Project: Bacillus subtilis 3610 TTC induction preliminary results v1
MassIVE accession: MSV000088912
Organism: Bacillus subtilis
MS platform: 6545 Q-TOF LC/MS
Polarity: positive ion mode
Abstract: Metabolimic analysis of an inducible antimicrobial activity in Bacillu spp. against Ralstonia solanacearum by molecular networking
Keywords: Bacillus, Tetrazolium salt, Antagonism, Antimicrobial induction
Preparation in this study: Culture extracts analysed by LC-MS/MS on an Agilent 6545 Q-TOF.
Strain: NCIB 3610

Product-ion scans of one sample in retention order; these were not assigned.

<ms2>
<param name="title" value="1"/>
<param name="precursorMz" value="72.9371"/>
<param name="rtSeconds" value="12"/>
<mass_to_charge>57.7812 72.9375</mass_to_charge>
<rel>37 100</rel>
</ms2>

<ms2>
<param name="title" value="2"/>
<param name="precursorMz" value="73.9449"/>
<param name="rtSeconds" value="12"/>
<mass_to_charge>50.4284 55.6563 55.6656 57.0706 57.0842 59.0501 59.0565 60.3300 62.3652 62.3744 62.3834 62.3882 62.3970</mass_to_charge>
<rel>33 42 12 100 15 19 11 24 85 30 16 16 12</rel>
</ms2>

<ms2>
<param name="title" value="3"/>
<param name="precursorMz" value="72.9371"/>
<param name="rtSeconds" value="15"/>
<mass_to_charge>63.6629 65.2151 66.5022 70.1366 70.9421 72.9367</mass_to_charge>
<rel>28 34 33 33 33 100</rel>
</ms2>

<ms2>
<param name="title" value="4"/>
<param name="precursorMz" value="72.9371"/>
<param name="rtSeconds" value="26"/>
<mass_to_charge>54.4901 60.1287 60.3325 72.9372</mass_to_charge>
<rel>48 79 60 100</rel>
</ms2>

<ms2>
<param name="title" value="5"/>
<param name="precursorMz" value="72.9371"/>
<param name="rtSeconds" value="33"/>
<mass_to_charge>50.5785 55.1484 72.9377</mass_to_charge>
<rel>17 13 100</rel>
</ms2>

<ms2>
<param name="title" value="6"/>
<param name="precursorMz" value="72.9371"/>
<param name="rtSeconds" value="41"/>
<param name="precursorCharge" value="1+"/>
<mass_to_charge>62.4049</mass_to_charge>
<rel>100</rel>
</ms2>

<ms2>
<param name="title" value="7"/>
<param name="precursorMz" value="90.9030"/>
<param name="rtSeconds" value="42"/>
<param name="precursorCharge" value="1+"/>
<mass_to_charge>57.0560 65.0394 90.9025</mass_to_charge>
<rel>11 100 44</rel>
</ms2>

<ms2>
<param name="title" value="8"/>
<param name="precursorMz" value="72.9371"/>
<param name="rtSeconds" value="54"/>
<mass_to_charge>53.1215 54.9254 61.8927 71.0889</mass_to_charge>
<rel>64 66 100 64</rel>
</ms2>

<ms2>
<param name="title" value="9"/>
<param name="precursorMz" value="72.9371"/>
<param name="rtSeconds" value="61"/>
<mass_to_charge>62.6978 72.9380</mass_to_charge>
<rel>17 100</rel>
</ms2>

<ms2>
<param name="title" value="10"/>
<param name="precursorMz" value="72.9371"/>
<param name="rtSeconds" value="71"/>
<mass_to_charge>54.7110 55.2811 55.2877 55.3521 55.9353 55.9496 60.1634 60.1693 61.0868 61.2578 61.3317 64.8938 68.1542 69.9252</mass_to_charge>
<rel>23 55 31 23 100 25 64 31 65 23 62 31 31 31</rel>
</ms2>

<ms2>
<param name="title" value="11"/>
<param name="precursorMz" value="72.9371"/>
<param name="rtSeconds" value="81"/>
<mass_to_charge>50.5782 56.3830 57.5224 57.5309 57.5369 58.6109 70.3731 70.8676</mass_to_charge>
<rel>99 61 24 100 49 97 77 62</rel>
</ms2>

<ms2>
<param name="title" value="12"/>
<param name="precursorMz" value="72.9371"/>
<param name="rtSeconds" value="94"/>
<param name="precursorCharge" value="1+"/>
<mass_to_charge>50.1285 52.6827 57.0125 63.9477 66.4004 67.9351 69.5427 71.1526</mass_to_charge>
<rel>64 90 93 71 67 100 90 66</rel>
</ms2>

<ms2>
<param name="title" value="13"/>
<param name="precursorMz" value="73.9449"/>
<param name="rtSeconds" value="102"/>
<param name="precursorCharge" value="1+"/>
<mass_to_charge>53.4030 53.4078 53.4214 58.2352 58.2468 58.2536 71.0855 71.1022 71.1090</mass_to_charge>
<rel>33 28 5 18 8 6 100 13 7</rel>
</ms2>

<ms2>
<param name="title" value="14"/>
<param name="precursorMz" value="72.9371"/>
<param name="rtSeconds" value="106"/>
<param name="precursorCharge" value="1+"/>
<mass_to_charge>50.7840 55.0144 55.9369</mass_to_charge>
<rel>85 90 100</rel>
</ms2>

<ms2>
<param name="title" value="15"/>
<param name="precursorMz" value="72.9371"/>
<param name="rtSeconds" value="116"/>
<mass_to_charge>60.7552 67.0799 70.5500</mass_to_charge>
<rel>99 92 100</rel>
</ms2>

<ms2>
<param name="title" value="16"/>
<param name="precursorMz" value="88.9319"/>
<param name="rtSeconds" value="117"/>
<mass_to_charge>71.9298 71.9385 86.0529 86.0653</mass_to_charge>
<rel>100 31 82 24</rel>
</ms2>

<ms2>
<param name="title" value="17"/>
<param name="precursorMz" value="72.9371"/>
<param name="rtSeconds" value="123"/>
<mass_to_charge>55.0520 60.9874 72.9386</mass_to_charge>
<rel>43 86 100</rel>
</ms2>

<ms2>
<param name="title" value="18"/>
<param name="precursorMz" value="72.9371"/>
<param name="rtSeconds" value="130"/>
<mass_to_charge>57.5294 60.9863 61.7085 61.7849 67.3921</mass_to_charge>
<rel>71 98 100 92 95</rel>
</ms2>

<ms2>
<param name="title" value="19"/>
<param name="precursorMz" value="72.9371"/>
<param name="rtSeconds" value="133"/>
<mass_to_charge>52.9497 52.9587 58.3491 58.6571 59.9297 61.9917 62.0009 62.1871 62.1962 69.0586 69.0638 69.0897 69.4429</mass_to_charge>
<rel>36 17 100 27 17 86 36 31 16 47 33 21 18</rel>
</ms2>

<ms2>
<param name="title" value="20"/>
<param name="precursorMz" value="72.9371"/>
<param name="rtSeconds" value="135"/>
<mass_to_charge>65.6355 72.9370</mass_to_charge>
<rel>51 100</rel>
</ms2>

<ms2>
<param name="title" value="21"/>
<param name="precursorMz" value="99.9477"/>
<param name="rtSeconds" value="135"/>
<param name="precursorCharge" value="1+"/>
<mass_to_charge>55.9348 55.9397 62.8876 62.8944 62.9043 71.9290 71.9378 71.9458 71.9533 72.9373 72.9440 86.9219 88.9256 88.9321</mass_to_charge>
<rel>8 5 41 16 8 100 15 15 6 17 8 10 7 7</rel>
</ms2>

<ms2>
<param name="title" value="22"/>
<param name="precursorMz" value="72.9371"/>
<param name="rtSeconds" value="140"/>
<mass_to_charge>60.9800 71.0858</mass_to_charge>
<rel>86 100</rel>
</ms2>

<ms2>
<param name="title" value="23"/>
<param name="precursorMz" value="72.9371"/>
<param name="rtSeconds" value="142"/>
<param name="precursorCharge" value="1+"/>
<mass_to_charge>50.3996 52.7030 58.9964 60.7297</mass_to_charge>
<rel>100 96 97 97</rel>
</ms2>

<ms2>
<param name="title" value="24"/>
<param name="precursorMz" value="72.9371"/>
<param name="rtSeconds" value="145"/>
<mass_to_charge>52.4280 54.8679 72.9366</mass_to_charge>
<rel>61 99 100</rel>
</ms2>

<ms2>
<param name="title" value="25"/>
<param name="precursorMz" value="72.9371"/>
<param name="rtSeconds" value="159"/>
<mass_to_charge>50.3388 50.3462 50.3512 51.1095 51.1183 52.5262 52.9221 53.7036 55.9199 55.9239 63.4120 69.2853 69.5235 71.1846</mass_to_charge>
<rel>92 65 32 64 35 89 32 43 66 49 58 40 59 100</rel>
</ms2>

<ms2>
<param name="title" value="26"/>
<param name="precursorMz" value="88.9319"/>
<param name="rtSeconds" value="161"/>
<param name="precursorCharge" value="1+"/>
<mass_to_charge>57.6057 57.8725 58.7613 60.1335 75.9325 85.0835</mass_to_charge>
<rel>23 58 41 31 100 64</rel>
</ms2>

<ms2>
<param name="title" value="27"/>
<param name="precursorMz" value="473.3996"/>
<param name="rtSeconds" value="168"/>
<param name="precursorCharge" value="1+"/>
<mass_to_charge>69.9592 78.9968 88.9326 105.1395 121.0493 185.1562 195.8733 199.1488 207.1062 224.1297 264.2350 293.1721 295.2608 303.2690 338.3393 360.3196 371.3670 378.8908 431.8399 433.6675 441.7689 473.3947</mass_to_charge>
<rel>40 74 52 50 45 42 48 51 76 100 57 65 64 48 39 66 74 43 42 40 43 74</rel>
</ms2>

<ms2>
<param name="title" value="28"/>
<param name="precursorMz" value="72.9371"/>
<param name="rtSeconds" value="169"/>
<mass_to_charge>50.6279 50.6328 54.4546 56.0621 57.7127 61.0919 61.1011 61.1071 61.9985 63.8631 63.8680</mass_to_charge>
<rel>20 36 25 42 49 100 31 31 20 40 21</rel>
</ms2>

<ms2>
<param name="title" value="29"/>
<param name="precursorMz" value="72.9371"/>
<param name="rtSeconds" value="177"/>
<mass_to_charge>63.8639 72.9385</mass_to_charge>
<rel>67 100</rel>
</ms2>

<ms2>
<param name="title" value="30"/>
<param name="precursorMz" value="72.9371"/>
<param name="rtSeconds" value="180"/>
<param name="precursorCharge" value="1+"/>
<mass_to_charge>53.1167 58.9085 66.7313 70.9420</mass_to_charge>
<rel>72 61 100 81</rel>
</ms2>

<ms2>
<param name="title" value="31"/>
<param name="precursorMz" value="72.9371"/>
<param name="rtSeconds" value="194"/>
<mass_to_charge>71.9295 72.0706</mass_to_charge>
<rel>100 96</rel>
</ms2>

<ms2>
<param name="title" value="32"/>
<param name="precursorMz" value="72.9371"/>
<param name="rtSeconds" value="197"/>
<mass_to_charge>54.3913 58.3646 67.0971</mass_to_charge>
<rel>100 15 11</rel>
</ms2>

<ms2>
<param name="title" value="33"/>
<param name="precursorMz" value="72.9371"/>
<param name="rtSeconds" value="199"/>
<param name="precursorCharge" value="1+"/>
<mass_to_charge>51.0532 55.1444 56.6933 72.9389</mass_to_charge>
<rel>78 63 64 100</rel>
</ms2>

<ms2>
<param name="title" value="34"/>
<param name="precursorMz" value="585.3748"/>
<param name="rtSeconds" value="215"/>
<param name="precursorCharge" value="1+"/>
<mass_to_charge>83.0865 83.0985 162.0787 162.0886 162.0979 188.8637 188.8725 189.2194 207.1014 207.1442 207.1567 207.1663 215.0561 227.1407 227.1548 287.1193 440.0768 440.0935 473.7509 527.1017 565.7870 585.3729</mass_to_charge>
<rel>12 3 14 6 3 4 3 4 38 3 2 2 2 8 3 3 8 4 3 13 17 100</rel>
</ms2>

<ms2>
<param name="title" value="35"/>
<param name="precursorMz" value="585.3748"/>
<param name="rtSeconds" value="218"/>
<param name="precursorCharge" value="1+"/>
<mass_to_charge>86.9787 100.8886 108.9525 111.1194 124.0676 124.0763 139.9684 139.9825 173.2083 176.8890 206.0181 206.0301 268.1487 277.9062 277.9225 304.7099 376.1017 432.3742 512.3495 513.3526 580.1360 585.3705</mass_to_charge>
<rel>5 4 10 17 4 5 13 4 10 4 18 10 4 11 4 5 4 9 13 10 6 100</rel>
</ms2>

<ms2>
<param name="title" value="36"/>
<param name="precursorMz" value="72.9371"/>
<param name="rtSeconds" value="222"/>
<mass_to_charge>55.9344 67.7068</mass_to_charge>
<rel>100 52</rel>
</ms2>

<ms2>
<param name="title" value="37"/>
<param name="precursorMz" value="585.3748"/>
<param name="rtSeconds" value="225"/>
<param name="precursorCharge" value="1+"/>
<mass_to_charge>84.0807 101.9382 102.0913 121.0513 181.8795 202.1077 207.1043 251.2379 279.0903 288.8629 327.2594 334.7310 350.3510 370.3500 377.2819 385.2705 437.1913 473.3957 474.4121 478.6906 485.3566 585.3756</mass_to_charge>
<rel>4 4 5 10 4 8 3 5 4 4 3 5 4 4 6 4 5 10 3 5 9 100</rel>
</ms2>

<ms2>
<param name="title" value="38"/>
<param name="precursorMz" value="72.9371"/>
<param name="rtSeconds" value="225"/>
<mass_to_charge>50.0806 55.2672 55.2732 60.6170</mass_to_charge>
<rel>30 67 54 100</rel>
</ms2>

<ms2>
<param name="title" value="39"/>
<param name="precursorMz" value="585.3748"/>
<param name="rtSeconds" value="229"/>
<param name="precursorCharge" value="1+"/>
<mass_to_charge>90.9485 93.9455 102.0915 107.8684 118.0877 123.1152 142.1181 181.1580 293.1737 303.2696 339.3346 354.2675 367.3306 384.7725 385.2773 408.3082 467.3452 473.4028 474.4000 488.7245 583.6733 585.3745</mass_to_charge>
<rel>12 14 19 9 12 11 9 9 16 10 8 12 8 9 9 9 8 19 12 9 8 100</rel>
</ms2>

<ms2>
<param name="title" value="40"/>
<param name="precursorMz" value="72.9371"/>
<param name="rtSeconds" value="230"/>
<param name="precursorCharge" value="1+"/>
<mass_to_charge>59.8778 70.3157</mass_to_charge>
<rel>51 100</rel>
</ms2>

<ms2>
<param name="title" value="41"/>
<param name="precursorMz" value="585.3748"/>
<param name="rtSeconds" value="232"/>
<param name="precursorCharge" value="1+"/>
<mass_to_charge>61.0148 61.0245 70.0675 76.8819 131.9105 149.1124 163.2002 168.0309 194.0121 194.0221 242.7984 249.2453 261.1784 266.1551 266.1724 284.7166 289.1410 352.3147 363.1583 456.8087 485.3574 585.3751</mass_to_charge>
<rel>8 4 6 7 14 6 6 10 7 5 5 9 5 19 8 6 13 6 7 5 11 100</rel>
</ms2>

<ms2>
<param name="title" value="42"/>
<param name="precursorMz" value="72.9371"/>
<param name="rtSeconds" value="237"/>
<mass_to_charge>53.5055 72.9378</mass_to_charge>
<rel>100 85</rel>
</ms2>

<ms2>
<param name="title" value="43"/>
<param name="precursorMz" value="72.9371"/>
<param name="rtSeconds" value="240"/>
<mass_to_charge>51.0930 52.4998 56.9199 58.3655 60.4960 66.1151 70.6713 70.6788</mass_to_charge>
<rel>52 95 71 48 100 41 87 45</rel>
</ms2>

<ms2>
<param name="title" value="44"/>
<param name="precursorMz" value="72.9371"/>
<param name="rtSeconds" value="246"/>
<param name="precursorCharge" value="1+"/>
<mass_to_charge>57.9161</mass_to_charge>
<rel>100</rel>
</ms2>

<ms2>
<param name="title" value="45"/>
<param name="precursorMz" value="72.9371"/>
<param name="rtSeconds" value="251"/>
<mass_to_charge>60.5336</mass_to_charge>
<rel>100</rel>
</ms2>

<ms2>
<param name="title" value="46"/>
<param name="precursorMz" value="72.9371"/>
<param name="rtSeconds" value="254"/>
<mass_to_charge>56.9353 56.9560 57.2912 57.2976 57.3067 63.9473 65.7961 65.8013 70.4703 70.4759 70.4891</mass_to_charge>
<rel>100 11 32 16 6 6 10 7 38 19 6</rel>
</ms2>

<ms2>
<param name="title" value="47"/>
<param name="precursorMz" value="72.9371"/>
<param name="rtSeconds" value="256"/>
<mass_to_charge>51.6441 53.8945 53.9004 57.2749 60.4935 61.9311 62.2732 62.2830 66.7488 67.1059 67.6288 69.0813 69.0865</mass_to_charge>
<rel>19 44 36 60 100 20 35 16 26 25 20 40 19</rel>
</ms2>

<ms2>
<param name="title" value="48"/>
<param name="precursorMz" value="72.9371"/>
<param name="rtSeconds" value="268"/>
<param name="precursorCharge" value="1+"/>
<mass_to_charge>50.2311 54.4350 54.4394 54.6115 59.1567 59.9460 60.6568 69.8302</mass_to_charge>
<rel>56 100 67 65 69 58 46 50</rel>
</ms2>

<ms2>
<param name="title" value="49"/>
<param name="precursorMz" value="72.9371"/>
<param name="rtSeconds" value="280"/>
<mass_to_charge>50.5516 50.5556 51.3609 57.8422 62.7987 62.8031</mass_to_charge>
<rel>100 89 86 56 55 52</rel>
</ms2>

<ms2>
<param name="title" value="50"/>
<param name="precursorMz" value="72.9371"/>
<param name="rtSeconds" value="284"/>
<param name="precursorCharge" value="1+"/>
<mass_to_charge>59.7255 63.2394 63.2465 66.7006 66.7075 69.8817 69.8900</mass_to_charge>
<rel>63 83 48 100 99 91 65</rel>
</ms2>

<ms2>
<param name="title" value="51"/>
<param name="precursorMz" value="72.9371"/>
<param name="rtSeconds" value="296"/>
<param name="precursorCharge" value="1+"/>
<mass_to_charge>52.1318 53.6516 61.2452 61.9618 65.5262 65.5315 68.5769</mass_to_charge>
<rel>69 66 78 56 51 40 100</rel>
</ms2>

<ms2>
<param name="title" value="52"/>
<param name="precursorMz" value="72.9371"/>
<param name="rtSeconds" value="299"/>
<mass_to_charge>52.2123 52.2786 55.0507 55.2436 57.0862 58.1317 69.9008 71.4299</mass_to_charge>
<rel>33 40 100 50 39 26 27 87</rel>
</ms2>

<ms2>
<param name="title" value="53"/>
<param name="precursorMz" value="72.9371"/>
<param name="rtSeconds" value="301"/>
<mass_to_charge>53.9832 56.4791 60.2930 61.1073 61.1117 68.2100</mass_to_charge>
<rel>57 100 61 93 52 57</rel>
</ms2>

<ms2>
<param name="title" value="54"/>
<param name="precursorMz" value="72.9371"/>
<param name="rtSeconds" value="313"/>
<mass_to_charge>51.1869 57.8223 61.8746 62.6082 64.7393 64.7463 66.4740</mass_to_charge>
<rel>86 84 68 100 99 62 75</rel>
</ms2>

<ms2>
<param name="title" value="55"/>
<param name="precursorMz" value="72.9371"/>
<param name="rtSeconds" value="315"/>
<mass_to_charge>70.9421 72.9345</mass_to_charge>
<rel>94 100</rel>
</ms2>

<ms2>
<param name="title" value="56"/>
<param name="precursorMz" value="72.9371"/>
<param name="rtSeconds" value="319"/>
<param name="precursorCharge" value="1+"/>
<mass_to_charge>55.2594 60.9873 63.0709</mass_to_charge>
<rel>76 100 73</rel>
</ms2>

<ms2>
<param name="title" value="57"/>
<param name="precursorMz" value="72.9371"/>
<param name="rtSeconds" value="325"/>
<mass_to_charge>51.1880 53.0981 72.9377</mass_to_charge>
<rel>24 23 100</rel>
</ms2>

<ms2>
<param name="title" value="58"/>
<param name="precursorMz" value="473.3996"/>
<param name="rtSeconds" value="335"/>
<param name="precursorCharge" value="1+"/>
<mass_to_charge>72.9368 75.9450 88.9321 97.1009 111.0307 147.1942 149.0240 207.1018 209.1885 249.2193 264.8671 281.1502 293.1716 309.2372 356.2880 357.3562 367.3100 381.7202 405.3169 431.7348 454.2752 473.3937</mass_to_charge>
<rel>35 45 58 37 49 35 38 100 49 36 37 38 44 55 53 32 37 46 52 31 44 52</rel>
</ms2>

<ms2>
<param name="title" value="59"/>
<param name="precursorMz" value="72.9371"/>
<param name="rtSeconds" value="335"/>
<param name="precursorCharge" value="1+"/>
<mass_to_charge>53.8652 53.8710 59.4607 59.4669 59.4794 63.6004 65.8993 70.7423</mass_to_charge>
<rel>79 66 79 54 46 100 50 45</rel>
</ms2>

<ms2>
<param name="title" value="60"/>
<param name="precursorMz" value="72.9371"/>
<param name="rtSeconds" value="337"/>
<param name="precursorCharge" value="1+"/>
<mass_to_charge>57.4904 59.3352 59.3405 59.9553 60.9577 60.9675 61.4559 65.6247 68.1526</mass_to_charge>
<rel>33 49 32 42 80 31 100 64 65</rel>
</ms2>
